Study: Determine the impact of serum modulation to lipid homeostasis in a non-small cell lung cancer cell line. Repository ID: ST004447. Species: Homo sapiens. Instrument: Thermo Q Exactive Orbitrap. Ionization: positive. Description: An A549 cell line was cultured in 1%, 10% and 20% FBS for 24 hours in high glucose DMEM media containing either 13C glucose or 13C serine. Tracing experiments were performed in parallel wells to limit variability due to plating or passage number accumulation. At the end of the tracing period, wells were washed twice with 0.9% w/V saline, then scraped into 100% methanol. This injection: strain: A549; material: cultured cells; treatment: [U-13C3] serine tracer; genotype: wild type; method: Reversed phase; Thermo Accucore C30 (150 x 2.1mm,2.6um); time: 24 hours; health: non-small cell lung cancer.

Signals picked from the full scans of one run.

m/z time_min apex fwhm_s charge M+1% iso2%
536.502 17.57 2.7e5 5 1 53 -
745.046 17.57 2.6e5 5 - - -
737.636 17.57 2.3e5 5 - - -
518.492 17.57 2.1e5 3 - - -
1105.816 17.57 2.0e5 4 - - -
751.526 17.57 1.9e5 5 - - -
244.279 17.57 1.6e5 17 - - -
552.272 17.57 1.5e5 13 - - -
925.267 17.57 1.4e5 9 - - -
549.414 17.57 1.3e5 5 - - -
773.511 17.57 1.3e5 5 - - -
338.217 17.57 1.3e5 239 - - -
1120.305 17.57 5.8e5 5 2 135 -
730.058 17.57 2.2e5 7 - - -
840.514 17.57 1.9e5 10 - - -
812.290 17.57 1.7e5 7 - - -
1149.787 17.57 1.6e5 6 2 100 -
1109.816 17.59 6.1e5 7 2 89 -
786.502 17.59 2.7e5 7 1 49 -
523.599 17.59 2.6e5 6 - - -
751.571 17.59 2.5e5 9 - - -
1038.805 17.59 2.0e5 16 - - -
666.637 17.59 1.8e5 18 - - -
695.460 17.59 1.6e5 9 - - -
716.511 17.59 1.2e5 9 - - -
1133.313 17.60 4.0e5 9 2 111 -
737.566 17.60 2.5e5 5 - - -
814.490 17.60 1.8e5 16 - - -
778.572 17.60 1.5e5 5 - - -
908.235 17.60 1.5e5 15 - - -
367.268 17.60 1.1e5 40 - - -
682.485 17.60 1.0e5 6 - - -
450.232 17.60 8.9e4 5 - - -
664.489 17.61 2.9e5 3 1 43 -
752.557 17.61 2.6e5 9 1 54 -
849.541 17.61 2.2e5 17 - - -
522.596 17.62 5.1e5 9 - - -
928.588 17.62 4.3e5 5 - - -
682.560 17.62 4.0e5 6 - - -
1145.815 17.62 2.2e5 10 2 173 -
812.517 17.62 1.8e5 6 - - -
649.517 17.62 1.8e5 7 - - -
1136.335 17.62 1.7e5 7 - - -
752.573 17.62 1.1e5 3 - - -
512.415 17.62 1.1e5 15 - - -
797.525 17.63 5.5e5 20 1 32 -
666.497 17.63 2.3e5 5 - - -
904.588 17.63 2.2e5 9 - - -
222.428 17.63 1.6e5 19 - - -
684.568 17.63 1.6e5 3 - - -
820.603 17.63 1.6e5 16 - - -
732.271 17.63 1.5e5 5 - - -
373.097 17.63 1.4e5 11 - - -
572.306 17.63 1.3e5 3 - - -
419.314 17.63 1.2e5 4 - - -
520.508 17.63 1.1e5 6 - - -
615.448 17.63 8.7e4 3 - - -
769.050 17.64 5.1e5 11 2 92 -
779.540 17.64 3.5e5 11 2 93 -
838.509 17.64 2.6e5 28 - - -
812.235 17.64 2.1e5 6 - - -
872.534 17.64 2.1e5 5 - - -
749.294 17.64 1.8e5 4 - - -
1159.828 17.64 1.8e5 9 1 79 -
1171.829 17.64 1.7e5 8 2 89 -
360.322 17.64 1.5e5 2 - - -
556.441 17.64 1.3e5 12 - - -
778.229 17.64 1.2e5 7 - - -
484.347 17.64 1.2e5 13 - - -
1147.327 17.65 4.2e5 8 2 80 -
722.555 17.65 3.7e5 4 - - -
929.592 17.65 1.8e5 7 - - -
839.628 17.65 1.3e5 6 - - -
728.560 17.65 1.2e5 6 - - -
782.061 17.66 4.7e5 5 - - -
1135.328 17.66 3.7e5 6 - - -
839.512 17.66 3.7e5 20 - - -
1158.321 17.66 2.3e5 10 1 116 -
996.664 17.66 2.1e5 6 - - -
824.526 17.66 1.7e5 8 - - -
763.580 17.66 1.3e5 5 - - -
820.522 17.67 4.4e5 9 1 66 -
614.446 17.67 2.7e5 56 - - -
819.337 17.67 2.1e5 4 - - -
1145.314 17.67 1.7e5 7 - - -
820.582 17.68 5.6e5 22 - - -
702.542 17.68 4.2e5 20 - - -
812.596 17.68 2.7e5 7 - - -
827.613 17.68 2.6e5 9 - - -
372.318 17.68 1.2e5 7 - - -
848.535 17.69 3.5e5 18 - - -
793.049 17.69 3.4e5 6 - - -
1148.333 17.69 3.0e5 9 - - -
1146.823 17.69 2.8e5 11 - - -
1158.823 17.69 2.6e5 10 2 100 -
1160.335 17.69 1.9e5 6 - - -
581.491 17.70 5.5e5 5 1 32 -
846.537 17.70 2.9e5 9 1 66 -
705.561 17.70 2.1e5 5 - - -
1171.328 17.70 1.9e5 7 - - -
